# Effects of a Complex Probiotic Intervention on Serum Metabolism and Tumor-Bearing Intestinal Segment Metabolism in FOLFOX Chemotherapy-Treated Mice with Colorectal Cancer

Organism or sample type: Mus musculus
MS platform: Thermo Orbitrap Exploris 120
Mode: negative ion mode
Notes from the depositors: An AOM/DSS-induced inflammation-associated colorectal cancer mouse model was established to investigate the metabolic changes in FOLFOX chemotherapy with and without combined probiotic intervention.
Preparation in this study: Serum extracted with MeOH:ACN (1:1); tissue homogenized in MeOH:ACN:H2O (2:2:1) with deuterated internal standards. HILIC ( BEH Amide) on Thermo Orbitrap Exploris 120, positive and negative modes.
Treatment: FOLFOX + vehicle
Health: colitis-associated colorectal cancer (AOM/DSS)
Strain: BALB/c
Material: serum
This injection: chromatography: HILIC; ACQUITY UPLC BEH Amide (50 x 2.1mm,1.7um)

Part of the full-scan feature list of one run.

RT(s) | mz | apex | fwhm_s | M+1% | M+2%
34 | 994.559 | 1.0e6 | 5 | 67 | -
34 | 826.595 | 8.0e5 | 4 | - | -
34 | 86.508 | 7.5e5 | 3 | - | -
34 | 85.836 | 6.8e5 | 3 | - | -
34 | 577.481 | 6.5e5 | 5 | - | -
34 | 795.568 | 5.1e5 | 5 | - | -
34 | 86.620 | 4.1e5 | 3 | - | -
34 | 537.413 | 3.5e5 | 5 | - | -
34 | 98.024 | 3.4e5 | 9 | - | -
34 | 579.495 | 3.2e5 | 3 | - | -
34 | 221.065 | 1.8e5 | 8 | - | -
35 | 93.509 | 1.8e6 | 3 | - | -
35 | 83.505 | 1.3e6 | 3 | - | -
35 | 838.557 | 1.3e6 | 3 | 68 | -
35 | 744.493 | 1.1e6 | 3 | 55 | -
35 | 345.205 | 8.7e5 | 7 | - | -
35 | 827.592 | 8.4e5 | 4 | - | -
35 | 86.284 | 7.6e5 | 3 | - | -
35 | 811.509 | 5.5e5 | 3 | - | -
35 | 336.147 | 4.0e5 | 5 | - | -
35 | 83.281 | 4.0e5 | 4 | - | -
35 | 786.504 | 1.7e6 | 4 | 47 | -
35 | 720.494 | 1.4e6 | 3 | 42 | -
35 | 732.493 | 1.2e6 | 3 | 55 | -
35 | 858.619 | 1.2e6 | 4 | 44 | -
35 | 80.391 | 9.6e5 | 3 | - | -
35 | 529.330 | 9.4e5 | 4 | - | -
35 | 93.621 | 8.8e5 | 4 | - | -
35 | 87.838 | 8.4e5 | 5 | - | -
35 | 83.170 | 7.8e5 | 4 | - | -
35 | 194.048 | 7.1e5 | 5 | - | -
35 | 718.479 | 5.8e5 | 3 | - | -
35 | 93.733 | 5.3e5 | 3 | - | -
35 | 708.493 | 4.8e5 | 3 | - | -
35 | 575.465 | 4.8e5 | 5 | - | -
35 | 87.949 | 4.7e5 | 4 | - | -
35 | 242.175 | 3.1e5 | 5 | - | -
35 | 145.086 | 3.0e5 | 6 | - | -
35 | 233.154 | 2.8e5 | 6 | - | -
36 | 301.103 | 1.7e6 | 4 | - | -
36 | 992.631 | 5.1e5 | 3 | - | -
36 | 734.509 | 5.1e5 | 4 | - | -
36 | 397.330 | 4.3e5 | 4 | - | -
36 | 694.479 | 3.9e5 | 3 | - | -
37 | 91.066 | 1.8e6 | 5 | - | -
37 | 799.557 | 1.4e6 | 5 | - | -
37 | 483.114 | 8.8e5 | 8 | - | -
37 | 201.112 | 5.0e5 | 8 | - | -
37 | 535.398 | 3.5e5 | 5 | - | -
37 | 261.077 | 2.2e5 | 3 | - | -
37 | 240.159 | 2.0e5 | 3 | - | -
37 | 796.548 | 4.9e5 | 5 | - | -
37 | 91.177 | 4.2e5 | 4 | - | -
38 | 85.171 | 1.8e6 | 5 | - | -
38 | 82.056 | 1.4e6 | 3 | - | -
38 | 808.617 | 1.3e6 | 7 | 57 | -
38 | 84.834 | 1.2e6 | 4 | - | -
38 | 770.565 | 1.0e6 | 3 | - | -
38 | 507.222 | 9.6e5 | 4 | - | -
38 | 760.488 | 9.4e5 | 4 | - | -
38 | 85.282 | 8.7e5 | 5 | - | -
38 | 125.035 | 7.9e5 | 3 | - | -
38 | 163.025 | 7.8e5 | 3 | - | -
38 | 80.951 | 7.7e5 | 3 | - | -
38 | 77.836 | 7.5e5 | 3 | - | -
38 | 80.727 | 7.0e5 | 4 | - | -
38 | 82.168 | 6.1e5 | 3 | - | -
38 | 753.522 | 5.9e5 | 2 | - | -
38 | 857.515 | 5.8e5 | 13 | - | -
38 | 77.612 | 5.7e5 | 3 | - | -
38 | 130.058 | 5.2e5 | 8 | - | -
38 | 503.313 | 4.8e5 | 3 | - | -
38 | 236.104 | 4.7e5 | 11 | - | -
38 | 119.034 | 4.6e5 | 11 | - | -
38 | 83.617 | 4.4e5 | 5 | - | -
38 | 858.577 | 4.1e5 | 3 | - | -
38 | 473.361 | 4.0e5 | 7 | - | -
38 | 166.050 | 3.6e5 | 3 | - | -
38 | 115.003 | 3.3e5 | 18 | - | -
38 | 80.503 | 2.8e5 | 4 | - | -
38 | 179.055 | 2.4e5 | 9 | - | -
38 | 164.043 | 2.1e5 | 5 | - | -
39 | 101.060 | 1.8e6 | 3 | - | -
39 | 946.561 | 1.8e6 | 7 | 57 | -
39 | 509.237 | 1.8e6 | 3 | - | -
39 | 287.007 | 1.7e6 | 4 | - | -
39 | 188.071 | 1.7e6 | 2 | - | -
39 | 82.504 | 1.6e6 | 3 | - | -
39 | 151.039 | 1.5e6 | 5 | - | -
39 | 142.060 | 1.5e6 | 3 | - | -
39 | 79.390 | 1.4e6 | 3 | - | -
39 | 359.185 | 1.4e6 | 5 | - | -
39 | 285.206 | 1.2e6 | 4 | - | -
39 | 860.561 | 1.1e6 | 4 | 70 | -
39 | 266.139 | 1.1e6 | 4 | - | -
39 | 736.490 | 9.4e5 | 3 | - | -
39 | 233.029 | 9.1e5 | 5 | - | -
39 | 503.263 | 8.1e5 | 4 | - | -
39 | 712.489 | 7.7e5 | 3 | - | -
39 | 672.495 | 7.7e5 | 3 | - | -
39 | 82.616 | 7.4e5 | 2 | - | -
39 | 729.524 | 6.7e5 | 2 | - | -
39 | 252.159 | 6.6e5 | 4 | - | -
39 | 213.149 | 6.6e5 | 8 | - | -
39 | 688.489 | 6.6e5 | 2 | - | -
39 | 145.050 | 6.4e5 | 5 | - | -
39 | 712.527 | 6.2e5 | 3 | - | -
39 | 111.008 | 5.9e5 | 19 | - | -
39 | 90.951 | 5.9e5 | 5 | - | -
39 | 88.064 | 5.5e5 | 5 | - | -
39 | 855.500 | 5.5e5 | 5 | 53 | -
39 | 496.272 | 5.4e5 | 7 | - | -
39 | 881.516 | 4.9e5 | 3 | - | -
39 | 271.190 | 4.8e5 | 3 | - | -
39 | 277.216 | 4.5e5 | 4 | - | -
39 | 859.530 | 4.5e5 | 11 | - | -
39 | 228.159 | 4.2e5 | 4 | - | -
39 | 199.169 | 4.2e5 | 5 | - | -
39 | 311.167 | 4.0e5 | 31 | - | -
39 | 519.403 | 4.0e5 | 9 | - | -
39 | 305.247 | 4.0e5 | 3 | - | -
39 | 309.279 | 3.9e5 | 6 | - | -
39 | 254.175 | 3.9e5 | 6 | - | -
39 | 83.013 | 3.9e5 | 5 | - | -
39 | 103.040 | 3.8e5 | 8 | - | -
39 | 86.024 | 3.6e5 | 5 | - | -
39 | 521.419 | 3.2e5 | 7 | - | -
39 | 98.170 | 3.0e5 | 5 | - | -
39 | 187.041 | 2.9e5 | 28 | - | -
39 | 88.175 | 2.8e5 | 3 | - | -
39 | 465.303 | 2.7e5 | 7 | - | -
39 | 833.567 | 2.4e5 | 7 | - | -
39 | 71.014 | 2.0e6 | 7 | - | -
39 | 85.029 | 1.9e6 | 8 | - | -
39 | 179.034 | 1.8e6 | 4 | - | -
39 | 75.008 | 1.4e6 | 7 | - | -
39 | 512.267 | 1.2e6 | 6 | 33 | -
39 | 201.149 | 1.2e6 | 4 | - | -
39 | 199.133 | 1.1e6 | 3 | - | -
39 | 119.016 | 1.1e6 | 7 | - | -
39 | 211.096 | 8.1e5 | 3 | - | -
39 | 794.537 | 7.6e5 | 7 | - | -
39 | 339.057 | 6.6e5 | 3 | - | -
39 | 226.144 | 6.0e5 | 4 | - | -
39 | 183.102 | 5.6e5 | 4 | - | -
39 | 852.538 | 5.5e5 | 5 | 42 | -
39 | 241.216 | 5.4e5 | 4 | - | -
39 | 557.286 | 5.3e5 | 6 | - | -
39 | 269.247 | 5.2e5 | 5 | - | -
39 | 237.112 | 5.2e5 | 4 | - | -
39 | 147.011 | 4.8e5 | 8 | - | -
39 | 211.133 | 4.6e5 | 3 | - | -
39 | 209.117 | 4.5e5 | 4 | - | -
39 | 363.216 | 4.4e5 | 4 | - | -
39 | 834.582 | 4.3e5 | 4 | 67 | -
39 | 250.144 | 4.1e5 | 5 | - | -
39 | 892.551 | 4.0e5 | 5 | - | -
39 | 147.044 | 3.9e5 | 4 | - | -
39 | 455.290 | 3.8e5 | 3 | - | -
39 | 116.071 | 3.7e5 | 6 | - | -
39 | 874.576 | 2.9e5 | 6 | - | -
39 | 249.024 | 2.9e5 | 10 | - | -
39 | 389.289 | 2.2e5 | 12 | - | -
40 | 457.279 | 1.2e6 | 6 | 32 | -
40 | 239.077 | 1.1e6 | 3 | - | -
40 | 942.579 | 1.1e6 | 4 | 51 | -
40 | 349.237 | 1.1e6 | 4 | - | -
40 | 214.057 | 8.6e5 | 3 | - | -
40 | 377.232 | 8.0e5 | 6 | - | -
40 | 185.117 | 6.2e5 | 6 | - | -
40 | 970.610 | 5.7e5 | 3 | - | -
40 | 76.970 | 5.6e5 | 7 | - | -
40 | 162.055 | 5.5e5 | 6 | - | -
40 | 325.183 | 4.7e5 | 8 | - | -
40 | 990.583 | 4.5e5 | 3 | - | -
40 | 357.263 | 3.6e5 | 6 | - | -
40 | 130.087 | 3.5e5 | 7 | - | -
40 | 79.957 | 3.1e5 | 9 | - | -
40 | 231.159 | 3.1e5 | 4 | - | -
40 | 535.302 | 2.8e5 | 7 | - | -
40 | 966.580 | 2.7e5 | 3 | - | -
40 | 895.577 | 2.6e5 | 15 | - | -
41 | 447.204 | 1.9e6 | 8 | - | -
41 | 149.045 | 1.9e6 | 9 | - | -
41 | 555.271 | 1.8e6 | 6 | 34 | -
41 | 157.086 | 1.7e6 | 6 | - | -
41 | 333.206 | 1.6e6 | 5 | 31 | -
41 | 761.578 | 1.6e6 | 7 | 40 | -
41 | 163.039 | 1.5e6 | 10 | - | -
41 | 898.578 | 1.5e6 | 6 | - | -
41 | 1012.656 | 1.5e6 | 4 | 64 | -
41 | 116.928 | 1.4e6 | 33 | - | -
41 | 270.170 | 1.3e6 | 5 | 17 | -
41 | 531.271 | 1.2e6 | 9 | 30 | -
41 | 401.082 | 8.8e5 | 3 | - | -
41 | 369.299 | 8.5e5 | 3 | - | -
41 | 507.306 | 8.4e5 | 3 | - | -
41 | 184.061 | 7.6e5 | 3 | - | -
41 | 268.154 | 6.9e5 | 4 | - | -
41 | 433.279 | 6.7e5 | 5 | - | -
41 | 125.060 | 6.3e5 | 3 | - | -
41 | 335.221 | 5.9e5 | 5 | - | -
41 | 206.012 | 5.8e5 | 25 | - | -
41 | 459.295 | 5.6e5 | 7 | - | -
41 | 975.596 | 4.8e5 | 11 | 67 | -
41 | 250.093 | 4.4e5 | 5 | - | -
41 | 930.565 | 4.2e5 | 12 | 81 | -
41 | 934.597 | 4.2e5 | 5 | 67 | -
41 | 140.986 | 4.0e5 | 16 | - | -
41 | 259.190 | 3.9e5 | 7 | - | -
41 | 461.309 | 3.7e5 | 5 | - | -
41 | 98.024 | 3.3e5 | 7 | - | -
41 | 88.004 | 2.8e5 | 10 | - | -
41 | 228.063 | 2.8e5 | 3 | - | -
41 | 895.621 | 2.5e5 | 5 | - | -
41 | 187.133 | 1.6e6 | 6 | - | -
41 | 483.306 | 1.3e6 | 3 | 28 | -
41 | 455.140 | 1.0e6 | 3 | - | -
41 | 509.321 | 9.5e5 | 3 | - | -
41 | 331.077 | 8.3e5 | 3 | - | -
41 | 387.176 | 7.8e5 | 3 | - | -
41 | 926.608 | 7.5e5 | 7 | 57 | -
41 | 511.337 | 7.2e5 | 3 | - | -
41 | 914.549 | 7.1e5 | 7 | 60 | -
41 | 365.010 | 6.5e5 | 3 | - | -
41 | 349.103 | 4.7e5 | 3 | - | -
41 | 888.591 | 4.2e5 | 7 | 79 | -
41 | 960.626 | 3.9e5 | 3 | - | -
41 | 337.149 | 3.7e5 | 3 | - | -
41 | 1008.621 | 3.3e5 | 3 | - | -
41 | 856.566 | 2.2e5 | 5 | - | -
42 | 290.062 | 1.4e6 | 5 | - | -
42 | 103.003 | 7.9e5 | 7 | - | -
42 | 161.045 | 6.5e5 | 34 | - | -
42 | 309.069 | 6.1e5 | 3 | - | -
42 | 453.186 | 2.9e5 | 3 | - | -
42 | 236.022 | 2.5e5 | 5 | - | -
42 | 431.264 | 2.2e5 | 4 | - | -
42 | 473.267 | 2.2e5 | 4 | - | -
42 | 916.662 | 1.8e5 | 7 | - | -
43 | 172.957 | 1.4e6 | 8 | - | -
43 | 363.072 | 1.3e6 | 17 | - | -
43 | 232.924 | 9.8e5 | 6 | - | -
43 | 147.029 | 9.2e5 | 15 | - | -
43 | 255.159 | 8.8e5 | 8 | - | -
43 | 511.303 | 7.1e5 | 7 | 26 | -
43 | 297.065 | 4.9e5 | 3 | 32 | -
43 | 439.232 | 4.6e5 | 5 | - | -
43 | 448.207 | 4.2e5 | 7 | - | -
43 | 367.284 | 3.3e5 | 3 | - | -
43 | 362.076 | 3.1e5 | 17 | - | -
43 | 91.040 | 3.1e5 | 3 | - | -
43 | 922.571 | 2.3e5 | 4 | - | -
43 | 359.144 | 2.2e5 | 4 | - | -
43 | 950.607 | 2.1e5 | 7 | - | -
43 | 292.890 | 2.1e5 | 4 | - | -
43 | 411.321 | 1.9e5 | 5 | - | -
43 | 96.942 | 1.5e5 | 8 | - | -
43 | 155.001 | 9.5e5 | 29 | - | -
43 | 213.016 | 7.1e5 | 9 | - | -
43 | 191.072 | 6.2e5 | 3 | - | -
43 | 151.061 | 5.4e5 | 5 | - | -
43 | 215.013 | 2.9e5 | 11 | - | -
43 | 97.040 | 2.5e5 | 30 | - | -
43 | 85.065 | 2.0e5 | 6 | - | -
44 | 91.055 | 1.0e6 | 5 | - | -
44 | 180.033 | 6.0e5 | 8 | - | -
44 | 183.015 | 2.7e5 | 4 | - | -
44 | 309.118 | 2.2e5 | 6 | - | -
44 | 314.926 | 2.1e5 | 3 | - | -
44 | 753.455 | 1.8e5 | 10 | - | -
44 | 337.235 | 1.7e5 | 8 | - | -
44 | 972.600 | 1.7e5 | 3 | - | -
44 | 976.617 | 1.5e5 | 11 | - | -
45 | 102.019 | 1.2e6 | 24 | - | -
45 | 140.010 | 9.4e5 | 5 | - | -
45 | 315.082 | 6.3e5 | 3 | - | -
45 | 135.045 | 5.0e5 | 5 | - | -
45 | 778.534 | 3.4e5 | 7 | 51 | -
45 | 97.004 | 2.4e5 | 4 | - | -
45 | 313.091 | 1.9e5 | 4 | - | -
45 | 752.443 | 1.8e5 | 13 | - | -
45 | 871.581 | 3.9e5 | 11 | - | -
45 | 261.052 | 3.8e5 | 4 | - | -
45 | 249.062 | 3.5e5 | 4 | - | -
45 | 218.045 | 2.1e5 | 14 | - | -
45 | 251.014 | 2.0e5 | 12 | - | -
45 | 128.035 | 1.6e5 | 24 | - | -
45 | 217.047 | 1.2e5 | 3 | - | -
46 | 228.008 | 3.7e5 | 12 | - | -
46 | 870.573 | 2.2e5 | 9 | - | -
46 | 947.592 | 2.0e5 | 8 | - | -
46 | 789.573 | 1.9e5 | 7 | - | -
46 | 350.108 | 1.7e5 | 4 | - | -
46 | 87.003 | 1.6e5 | 10 | - | -
46 | 850.598 | 1.5e5 | 10 | - | -
46 | 329.073 | 1.4e5 | 3 | - | -
46 | 407.290 | 1.3e5 | 3 | - | -
46 | 199.022 | 1.0e5 | 7 | - | -
46 | 254.033 | 9.8e4 | 19 | - | -
46 | 970.570 | 9.8e4 | 4 | - | -
46 | 955.566 | 9.3e4 | 5 | - | -
47 | 133.050 | 1.8e6 | 9 | 6 | -
47 | 265.055 | 1.1e6 | 9 | 12 | -
47 | 765.525 | 2.0e5 | 7 | - | -
47 | 928.583 | 1.7e5 | 9 | - | -
47 | 255.046 | 1.6e5 | 24 | - | -
47 | 276.035 | 1.5e5 | 9 | - | -
47 | 949.605 | 1.3e5 | 6 | - | -
47 | 93.841 | 1.2e5 | 7 | - | -
47 | 824.576 | 1.1e5 | 5 | - | -
47 | 172.024 | 9.5e4 | 5 | - | -
47 | 751.440 | 4.1e5 | 13 | - | -
47 | 869.566 | 2.1e5 | 9 | - | -
47 | 322.113 | 2.0e5 | 6 | - | -
47 | 591.352 | 2.0e5 | 15 | - | -
47 | 210.982 | 1.3e5 | 7 | - | -
47 | 983.602 | 1.3e5 | 5 | - | -
47 | 417.320 | 1.2e5 | 21 | - | -
47 | 241.068 | 1.1e5 | 5 | - | -
48 | 897.601 | 3.7e5 | 9 | - | -
48 | 293.050 | 2.0e5 | 9 | - | -
48 | 956.574 | 1.8e5 | 5 | 81 | -
48 | 381.077 | 1.7e5 | 8 | - | -
48 | 383.290 | 1.6e5 | 14 | - | -
48 | 445.294 | 1.1e5 | 4 | - | -
48 | 144.967 | 8.8e4 | 5 | - | -
48 | 778.498 | 8.6e4 | 7 | - | -
49 | 278.051 | 2.0e6 | 9 | 12 | -
49 | 137.035 | 4.6e5 | 4 | - | -
49 | 158.060 | 3.5e5 | 25 | - | -
49 | 127.001 | 3.0e5 | 9 | - | -
49 | 354.235 | 1.7e5 | 6 | - | -
49 | 165.019 | 1.5e5 | 7 | - | -
49 | 198.009 | 1.1e5 | 5 | - | -
49 | 287.015 | 1.1e5 | 3 | - | -
49 | 973.552 | 9.5e4 | 3 | - | -
49 | 359.185 | 9.0e4 | 5 | - | -
49 | 300.032 | 8.4e4 | 5 | - | -
49 | 136.991 | 6.8e4 | 5 | - | -
49 | 253.030 | 1.5e6 | 21 | - | -
49 | 236.004 | 1.3e6 | 23 | - | -
49 | 261.024 | 8.1e5 | 9 | 12 | -
49 | 184.985 | 3.1e5 | 9 | - | -
49 | 239.091 | 2.8e5 | 5 | - | -
49 | 364.051 | 2.1e5 | 9 | - | -
49 | 982.598 | 2.0e5 | 9 | - | -
49 | 227.015 | 1.3e5 | 9 | - | -
49 | 363.250 | 1.0e5 | 3 | - | -
49 | 270.975 | 8.7e4 | 4 | - | -
50 | 341.268 | 1.3e6 | 3 | - | -
50 | 146.965 | 8.1e5 | 9 | - | -
50 | 369.227 | 6.7e5 | 5 | 25 | -
50 | 896.597 | 6.5e5 | 9 | - | -
50 | 892.565 | 6.0e5 | 7 | 56 | -
50 | 920.597 | 5.0e5 | 9 | 56 | 23
50 | 171.986 | 4.1e5 | 8 | - | -
50 | 135.066 | 4.0e5 | 5 | - | -
50 | 875.616 | 3.0e5 | 10 | - | -
50 | 112.015 | 2.8e5 | 5 | - | -
50 | 280.066 | 2.7e5 | 9 | - | -
50 | 211.097 | 2.0e5 | 4 | - | -
50 | 899.678 | 1.7e5 | 8 | 56 | -
50 | 147.946 | 1.2e5 | 21 | - | -
50 | 932.568 | 1.1e5 | 3 | - | -
50 | 361.236 | 1.1e5 | 3 | - | -
50 | 86.987 | 1.0e5 | 5 | - | -
50 | 93.034 | 9.0e4 | 3 | - | -
50 | 198.113 | 8.2e4 | 4 | - | -
50 | 174.992 | 7.2e4 | 4 | - | -
50 | 323.018 | 6.9e4 | 3 | - | -
51 | 339.253 | 8.0e5 | 3 | - | -
51 | 353.232 | 8.0e5 | 6 | - | -
51 | 321.136 | 7.5e5 | 4 | - | -
51 | 212.980 | 5.1e5 | 7 | - | -
51 | 195.087 | 5.1e5 | 5 | - | -
51 | 143.071 | 3.5e5 | 4 | - | -
51 | 200.128 | 2.8e5 | 18 | - | -
51 | 187.959 | 1.7e5 | 7 | - | -
51 | 155.020 | 1.4e5 | 3 | - | -
51 | 449.107 | 1.2e5 | 3 | - | -
51 | 174.012 | 1.2e5 | 17 | - | -
51 | 367.211 | 1.1e5 | 5 | - | -
51 | 898.614 | 9.9e4 | 5 | - | -
51 | 229.019 | 9.5e4 | 8 | - | -
51 | 347.024 | 9.0e4 | 3 | - | -
51 | 125.899 | 8.5e4 | 8 | - | -
51 | 197.006 | 1.5e6 | 7 | - | -
51 | 169.011 | 1.1e6 | 10 | 8 | -
51 | 331.190 | 9.3e5 | 3 | - | -
51 | 174.055 | 4.6e5 | 3 | - | -
51 | 244.997 | 3.8e5 | 11 | - | -
51 | 329.232 | 3.5e5 | 6 | - | -
51 | 227.091 | 2.8e5 | 3 | - | -
51 | 170.996 | 1.9e5 | 7 | - | -
51 | 272.992 | 1.9e5 | 6 | - | -
51 | 162.939 | 1.2e5 | 7 | - | -
51 | 209.006 | 9.4e4 | 3 | - | -
52 | 279.034 | 1.3e6 | 14 | 12 | -
52 | 365.088 | 4.9e5 | 12 | - | -
